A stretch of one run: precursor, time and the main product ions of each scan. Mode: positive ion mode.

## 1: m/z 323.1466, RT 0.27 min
138.913   15
177.113   9
257.040   17
285.008   9
321.176   15
323.144   100

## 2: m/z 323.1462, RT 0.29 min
129.052   10
181.056   9
203.001   6
222.144   9
233.095   9
244.944   6
262.122   9
262.178   9
263.887   8
276.985   12
278.084   11
283.174   8
294.931   9
307.194   9
323.146   100

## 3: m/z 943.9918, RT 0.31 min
80.942   9
197.042   11
322.917   8
329.149   12
455.857   9
483.056   9
506.885   6
523.825   9
539.769   18
558.742   7
593.829   11
607.640   6
612.743   10
625.725   10
634.643   16
650.813   10
659.836   10
662.762   8
666.756   12
669.812   11
672.750   9
694.151   9
694.679   11
713.910   7
714.381   9
728.682   8
746.710   8
750.230   7
761.039   8
783.765   8
832.693   11
834.836   14
844.003   8
868.629   14
902.002   8
944.001   100

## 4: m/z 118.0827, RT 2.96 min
82.990   11
115.042   7
118.083   100

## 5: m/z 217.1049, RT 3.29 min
149.983   7
157.026   7
176.985   7
187.043   10
192.967   4
193.000   9
193.034   7
198.860   6
200.124   11
214.974   10
217.105   100

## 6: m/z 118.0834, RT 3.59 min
96.530   15
113.959   16
118.084   100

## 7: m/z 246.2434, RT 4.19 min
88.069   7
188.953   15
198.968   9
202.222   5
202.968   6
228.227   19
228.976   7
246.245   100

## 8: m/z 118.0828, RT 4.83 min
118.053   12
118.082   100

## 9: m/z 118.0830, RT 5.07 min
117.787   10
117.954   11
118.085   100
118.400   11

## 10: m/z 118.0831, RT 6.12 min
96.024   9
103.015   11
118.084   100

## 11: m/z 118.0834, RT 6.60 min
94.942   7
118.083   100

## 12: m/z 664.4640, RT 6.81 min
89.058   13
133.086   11
158.980   8
165.091   15
167.106   10
199.096   10
221.141   11
274.900   13
283.194   8
309.182   10
323.250   9
338.909   8
360.867   8
361.226   9
362.947   12
397.216   10
428.311   8
444.389   12
445.426   10
451.698   10
471.319   8
472.321   9
488.803   9
526.889   10
536.327   10
550.788   13
597.323   9
603.405   12
607.934   9
620.521   9
621.079   9
627.722   10
647.450   16
648.452   8
649.439   16
664.468   100

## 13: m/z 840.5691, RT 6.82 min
107.063   9
121.052   9
133.083   20
150.077   9
159.027   7
172.946   7
173.078   7
177.118   10
261.176   7
265.172   7
277.220   7
306.128   5
351.213   5
352.820   5
371.215   7
423.022   5
479.182   9
514.086   7
515.366   5
561.398   7
599.324   6
621.390   6
630.448   9
640.987   7
673.425   5
716.011   5
723.204   8
735.124   5
748.754   7
770.875   7
773.452   5
794.836   13
823.547   23
824.567   13
825.554   8
840.571   100

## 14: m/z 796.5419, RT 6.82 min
80.940   19
89.052   12
91.063   13
128.058   25
133.086   57
183.081   22
193.122   22
203.048   19
206.970   26
221.278   14
233.195   45
243.124   14
302.983   16
309.187   15
332.993   19
345.051   15
347.173   14
380.972   31
384.815   21
393.176   14
397.242   26
473.282   13
476.973   13
509.738   19
556.813   18
573.001   16
579.631   13
585.416   16
668.748   19
685.020   13
736.790   13
741.872   15
779.515   53
780.509   16
787.908   14
796.535   100

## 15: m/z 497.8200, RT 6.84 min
80.054   21
89.054   100
90.059   22
133.089   93
144.060   20
166.091   45
177.113   79
188.103   32
199.124   18
221.140   39
232.132   25
233.189   32
243.155   51
254.146   43
265.165   31
276.155   29
298.168   44
315.224   35
326.213   58
337.231   25
337.710   18
348.217   31
349.184   24
392.255   20
415.255   20
416.259   19
421.204   23
422.275   17
444.784   33
465.244   21
478.820   19
479.325   18
487.353   36
489.308   20
489.812   59
495.330   32

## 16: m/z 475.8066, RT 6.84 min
89.057   100
114.138   15
133.085   66
146.092   14
147.077   18
148.078   19
165.085   18
166.089   16
169.966   15
173.086   13
175.091   15
177.118   20
191.104   14
197.111   14
210.125   20
218.093   18
221.139   22
224.117   16
235.134   21
256.181   13
265.164   16
276.165   17
285.163   18
287.239   13
305.157   37
315.210   16
315.709   17
345.743   15
348.720   23
353.224   15
381.761   14
409.936   14
432.277   14
464.806   15
467.291   28
467.789   20

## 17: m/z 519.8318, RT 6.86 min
87.039   19
89.054   100
131.068   26
133.082   95
134.090   20
155.098   31
156.099   15
166.088   50
177.117   61
178.112   19
188.102   39
210.115   33
221.138   51
232.127   65
235.133   21
254.140   53
276.156   32
282.188   28
283.181   32
293.205   20
303.233   21
304.701   18
318.204   20
326.212   23
327.203   19
337.231   22
348.228   28
415.264   21
437.238   32
438.233   17
455.762   24
459.278   15
481.261   15
509.332   20
511.321   94
511.824   19

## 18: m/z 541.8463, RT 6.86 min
89.056   78
124.079   14
131.067   31
133.085   100
134.086   18
155.096   13
166.088   21
173.094   13
175.095   15
177.113   25
188.101   29
199.127   32
221.139   27
232.134   62
235.133   21
243.150   43
254.137   37
259.207   28
283.173   19
287.868   13
309.188   13
342.209   14
349.174   16
370.247   20
371.224   14
437.247   23
466.264   13
481.262   29
507.526   13
522.841   21
525.296   35
530.867   22
533.338   14
539.370   17
539.872   17
541.838   19

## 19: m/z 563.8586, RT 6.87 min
87.041   30
89.055   100
102.064   16
117.091   19
127.036   14
131.066   32
133.084   52
144.071   16
175.093   31
176.077   14
177.109   73
199.126   40
221.140   27
232.125   39
234.210   14
241.133   15
243.155   14
252.170   20
265.165   15
276.156   24
283.176   20
287.180   27
309.190   20
326.217   20
394.218   17
421.220   14
437.238   15
451.230   14
468.350   15
473.973   14
503.305   19
525.281   23
544.849   23
552.865   15
553.859   23
555.340   28

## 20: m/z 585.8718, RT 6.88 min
87.042   13
89.055   49
124.078   23
133.084   100
173.096   18
177.109   53
199.126   22
201.122   14
210.118   17
232.122   17
243.153   18
251.072   16
254.138   17
261.135   12
265.161   16
276.157   15
288.180   16
327.205   22
345.221   12
345.742   14
411.182   13
439.031   14
449.240   16
452.463   17
476.304   16
526.511   15
540.496   22
542.830   13
564.782   15
566.372   17
574.863   16
575.879   14
576.390   15
577.849   33
582.372   32
585.874   21

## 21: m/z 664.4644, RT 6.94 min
89.055   15
107.074   19
121.058   11
133.084   10
207.047   8
210.117   9
217.070   7
233.192   18
239.150   7
247.207   8
278.232   10
281.182   11
320.023   10
321.263   11
376.803   9
394.218   9
400.860   7
404.902   8
462.892   8
485.291   8
488.898   10
535.316   7
563.020   12
564.933   16
570.070   14
576.918   9
591.002   9
620.153   9
628.372   7
629.421   6
629.878   15
647.453   25
648.445   20
649.364   7
661.353   11
664.468   100

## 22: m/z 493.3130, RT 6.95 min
89.056   13
98.980   13
111.040   15
133.087   20
175.134   13
178.107   7
220.967   13
240.903   12
256.998   5
259.117   8
260.981   12
270.901   13
276.034   9
279.162   10
316.952   10
328.900   10
339.868   13
354.901   18
360.912   12
371.774   7
381.089   8
390.847   10
424.900   10
432.926   23
436.391   13
451.050   6
462.044   16
462.847   9
467.838   7
493.319   100

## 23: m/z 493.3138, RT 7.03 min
133.088   6
179.943   8
183.097   6
220.952   6
226.954   5
228.010   6
272.105   5
285.119   7
298.914   9
300.202   6
316.961   5
328.940   7
336.932   7
350.952   4
354.870   6
396.767   10
396.822   7
397.886   7
401.213   4
410.143   5
413.201   6
416.392   13
419.254   6
419.312   8
423.941   3
425.045   8
432.970   7
437.228   5
441.084   9
451.013   6
451.835   5
457.188   6
473.334   16
483.777   8
493.313   100

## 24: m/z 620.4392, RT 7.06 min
89.056   18
121.061   11
131.060   18
132.980   11
133.063   8
133.086   21
191.104   10
209.113   15
221.139   9
233.191   31
234.191   13
256.923   8
277.214   8
280.159   8
301.913   7
303.234   8
321.248   19
322.239   7
352.876   9
365.930   11
387.052   5
437.183   6
466.823   5
470.732   6
475.216   9
488.791   6
506.827   8
560.371   7
571.862   12
581.037   10
603.416   34
604.410   15
605.427   6
606.417   7
606.468   9
620.441   100

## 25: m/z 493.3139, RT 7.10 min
89.041   8
89.055   7
128.941   5
133.083   9
177.110   9
196.148   9
217.159   6
224.939   6
262.055   4
285.949   6
288.921   14
351.159   8
399.930   5
405.147   7
419.237   11
424.894   6
439.767   8
446.905   4
449.891   6
460.307   8
468.520   8
471.880   4
485.158   5
487.326   16
491.253   8
493.313   100

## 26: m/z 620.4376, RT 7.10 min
121.058   64
131.072   40
133.084   42
134.090   36
149.099   35
158.919   29
167.109   44
205.127   47
233.188   35
245.046   35
254.066   47
277.221   51
284.920   60
329.948   36
331.182   40
382.947   45
393.156   29
398.824   40
424.843   51
449.158   45
465.940   45
501.114   35
513.033   29
516.791   49
529.108   40
540.013   29
550.790   29
573.150   33
576.731   35
585.341   33
603.438   100
604.406   71
604.429   67
605.410   44
605.461   42
618.852   75

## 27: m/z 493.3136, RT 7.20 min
80.941   4
184.074   9
198.986   5
211.125   6
242.984   6
254.127   6
257.226   4
266.977   4
320.210   8
331.024   3
335.144   8
336.898   5
384.953   7
405.017   10
418.791   5
421.220   4
440.847   9
466.456   5
473.320   5
478.816   6
487.327   5
490.370   6
491.240   6
493.317   100

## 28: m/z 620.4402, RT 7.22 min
89.056   35
121.064   9
131.068   10
133.055   6
133.077   12
135.087   7
149.119   6
150.074   12
158.905   9
191.098   6
219.990   12
233.192   18
234.192   9
246.905   6
259.206   14
277.210   33
279.097   6
279.159   9
283.169   6
299.064   8
348.913   6
360.870   6
375.204   9
383.221   9
388.949   6
427.918   6
443.143   9
475.980   6
510.506   8
548.971   7
566.776   7
603.411   17
604.413   13
606.364   7
618.428   12
620.446   100

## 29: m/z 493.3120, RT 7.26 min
149.013   6
157.014   5
184.071   7
211.126   7
235.915   4
237.129   6
273.171   8
349.188   5
394.835   4
400.111   5
450.849   4
452.972   7
473.325   4
474.354   5
480.857   4
481.497   4
490.364   6
491.096   6
493.316   100

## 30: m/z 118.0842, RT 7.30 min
76.922   10
94.942   8
118.084   100

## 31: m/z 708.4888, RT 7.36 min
89.055   37
121.062   14
129.075   13
133.085   17
161.099   13
165.086   10
172.072   14
175.097   10
177.114   11
221.130   8
233.192   17
257.184   8
277.218   22
309.174   10
316.070   7
319.919   7
361.010   8
362.118   14
382.801   8
391.945   8
424.764   8
486.866   10
558.813   8
594.253   11
604.281   10
644.987   12
649.066   8
656.979   7
690.194   8
691.468   64
692.473   23
693.488   14
693.535   14
694.794   11
706.464   13
708.497   100

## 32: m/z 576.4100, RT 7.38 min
89.056   20
133.092   9
142.966   10
149.094   21
165.090   16
187.150   6
192.112   12
221.141   14
233.190   15
234.191   5
259.208   16
260.212   7
262.931   7
264.958   7
268.937   6
277.215   48
278.228   7
279.165   9
321.242   13
332.975   6
343.826   8
440.865   7
446.855   5
447.259   5
454.928   8
466.847   5
503.651   8
537.001   8
539.895   12
557.032   5
559.386   49
560.405   14
561.386   6
574.389   7
574.491   5
576.415   100

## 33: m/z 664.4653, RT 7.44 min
87.041   3
89.057   6
119.048   3
121.062   5
122.070   3
133.083   9
149.093   4
149.116   2
149.131   3
150.071   3
157.088   2
165.092   4
177.114   6
195.955   4
221.133   4
256.911   3
257.215   3
277.221   10
278.221   3
303.234   4
315.189   3
322.248   3
351.284   2
391.204   4
420.248   2
462.740   4
487.970   3
491.282   4
525.785   2
551.763   2
552.937   3
570.946   3
647.448   18
648.428   10
649.436   3
664.469   100

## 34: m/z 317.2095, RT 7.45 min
99.075   8
185.009   5
212.010   7
223.046   8
224.921   7
243.047   6
250.950   15
258.924   7
317.212   100

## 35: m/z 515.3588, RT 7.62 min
87.035   14
89.055   25
121.063   13
122.069   11
131.065   18
133.082   100
158.945   10
162.135   8
163.108   8
165.092   19
175.090   8
177.111   37
178.114   19
209.121   11
209.926   9
221.140   21
233.194   68
234.190   36
243.150   12
265.164   8
277.218   55
278.220   12
297.179   19
299.175   9
315.189   22
316.183   11
321.247   28
321.993   9
403.236   69
437.913   13
451.428   8
452.795   10
455.257   9
471.329   8
477.833   11
478.282   11

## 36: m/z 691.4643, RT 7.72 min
89.055   74
119.042   12
133.084   63
134.080   11
150.070   14
165.091   19
175.099   12
177.108   34
177.133   15
179.100   14
221.148   21
221.167   15
233.190   54
234.196   24
235.200   16
236.137   14
247.209   12
255.154   11
259.201   13
265.172   20
277.217   46
279.227   12
303.235   11
321.245   17
354.218   14
361.225   16
371.220   11
386.248   13
422.910   13
554.779   16
560.378   11
580.350   17
627.398   11
647.433   19
688.842   11
691.470   100

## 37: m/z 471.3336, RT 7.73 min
89.055   40
105.063   11
122.066   9
131.081   9
133.085   32
134.090   7
135.116   12
165.088   11
166.096   11
173.091   9
209.120   12
211.121   8
233.181   7
234.206   6
243.152   11
250.978   10
253.148   13
260.222   8
271.158   11
276.157   11
277.219   47
283.179   7
321.243   26
346.870   7
354.919   8
358.665   7
359.211   93
360.218   7
373.893   7
377.215   7
408.860   7
409.036   8
438.102   7
464.821   22
466.319   7
471.336   100

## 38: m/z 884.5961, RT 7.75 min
89.057   4
129.065   6
133.066   4
140.049   5
147.053   4
150.090   5
151.004   6
161.031   4
165.091   4
177.124   5
209.951   4
233.193   11
266.182   4
275.239   4
277.218   14
278.218   4
289.913   4
303.230   3
321.220   4
339.085   4
347.260   5
351.678   6
392.835   4
406.701   3
434.143   3
574.733   4
617.392   4
631.307   4
704.732   5
725.749   4
743.701   4
744.316   5
754.246   4
809.953   3
868.570   5
884.600   100

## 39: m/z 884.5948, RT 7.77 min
87.040   12
119.079   7
127.070   7
130.085   8
133.083   18
145.054   11
148.084   7
175.100   11
177.112   10
233.185   24
266.944   7
277.217   14
331.173   7
341.186   6
381.968   7
410.799   7
417.103   6
430.829   7
430.880   6
450.897   8
454.249   6
497.354   11
507.285   8
507.740   7
527.822   7
529.370   10
568.870   5
657.230   7
751.634   7
771.605   6
786.203   12
825.674   6
868.557   5
868.604   5
881.155   9
884.601   100

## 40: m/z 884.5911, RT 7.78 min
89.056   8
119.044   7
133.081   7
150.079   5
150.142   8
159.107   7
165.086   16
167.108   5
171.049   5
177.083   8
200.107   5
209.133   5
226.956   5
233.194   34
260.203   6
263.141   6
265.141   6
271.154   5
277.209   7
290.850   7
355.042   5
385.208   8
444.777   7
455.358   5
523.834   8
655.358   8
756.433   7
820.797   5
844.998   7
858.792   6
867.572   16
868.593   11
869.585   7
881.506   6
883.028   7
884.595   100

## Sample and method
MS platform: maXis 4G
Run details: run type: blank
Title: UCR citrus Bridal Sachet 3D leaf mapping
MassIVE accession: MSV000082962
